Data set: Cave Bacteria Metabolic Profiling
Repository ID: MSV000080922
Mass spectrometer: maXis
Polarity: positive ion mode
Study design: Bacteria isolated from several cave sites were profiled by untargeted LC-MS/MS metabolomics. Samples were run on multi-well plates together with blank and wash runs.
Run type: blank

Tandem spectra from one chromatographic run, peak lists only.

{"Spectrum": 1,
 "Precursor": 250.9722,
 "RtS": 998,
 "mz": [92.900, 98.056, 109.974, 113.961, 114.963, 115.958, 116.957, 132.057, 133.969, 136.059, 146.099, 146.987, 149.944, 152.947, 155.116, 166.943, 174.897, 176.916, 178.052, 184.994, 192.909, 225.115],
 "intensity": [9, 11, 11, 46, 14, 100, 19, 11, 23, 10, 9, 11, 13, 16, 11, 11, 9, 11, 11, 13, 10, 10]}

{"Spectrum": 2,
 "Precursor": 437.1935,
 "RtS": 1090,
 "mz": [161.004, 168.018, 179.014, 184.818, 195.091, 200.867, 213.041, 224.120, 231.101, 240.065, 260.133, 264.886, 300.200, 302.177, 303.069, 303.114, 308.135, 317.161, 327.219, 367.808, 391.261, 437.191],
 "intensity": [9, 11, 11, 11, 13, 11, 13, 11, 13, 13, 10, 11, 11, 10, 10, 11, 12, 10, 11, 10, 11, 100]}

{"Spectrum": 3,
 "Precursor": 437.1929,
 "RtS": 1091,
 "mz": [121.096, 161.097, 163.908, 202.164, 214.136, 231.128, 231.177, 243.068, 245.108, 253.073, 255.171, 271.042, 285.183, 321.141, 324.835, 353.930, 359.219, 376.115, 379.186, 390.808, 393.157, 437.192],
 "intensity": [8, 7, 8, 7, 8, 8, 7, 9, 7, 7, 7, 6, 8, 11, 7, 7, 7, 7, 8, 7, 7, 100]}

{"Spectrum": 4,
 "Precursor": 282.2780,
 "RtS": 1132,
 "mz": [107.085, 109.104, 115.057, 133.102, 141.092, 145.101, 149.023, 155.083, 157.102, 171.111, 173.093, 177.128, 179.085, 187.113, 196.078, 201.126, 206.052, 209.131, 214.168, 215.176, 223.148, 255.171],
 "intensity": [62, 65, 41, 63, 48, 71, 100, 47, 68, 40, 63, 91, 46, 69, 42, 55, 42, 50, 44, 52, 44, 58]}

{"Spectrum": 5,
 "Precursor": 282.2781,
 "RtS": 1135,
 "mz": [97.066, 128.067, 131.082, 133.102, 137.093, 145.099, 149.022, 149.129, 157.101, 163.148, 169.102, 173.095, 173.136, 175.111, 182.112, 185.095, 187.110, 191.146, 197.132, 229.156, 267.210, 282.276],
 "intensity": [65, 46, 56, 61, 61, 63, 83, 100, 63, 96, 45, 74, 77, 47, 46, 51, 99, 56, 64, 66, 50, 63]}

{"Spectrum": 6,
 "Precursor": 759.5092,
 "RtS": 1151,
 "mz": [109.100, 151.146, 157.103, 162.913, 195.003, 196.007, 301.140, 301.209, 313.372, 325.274, 361.327, 371.245, 434.026, 474.792, 495.332, 523.461, 526.876, 565.520, 589.523, 594.647, 642.424, 759.508],
 "intensity": [12, 13, 16, 13, 100, 24, 20, 15, 13, 16, 13, 14, 12, 13, 12, 16, 14, 37, 19, 13, 12, 19]}
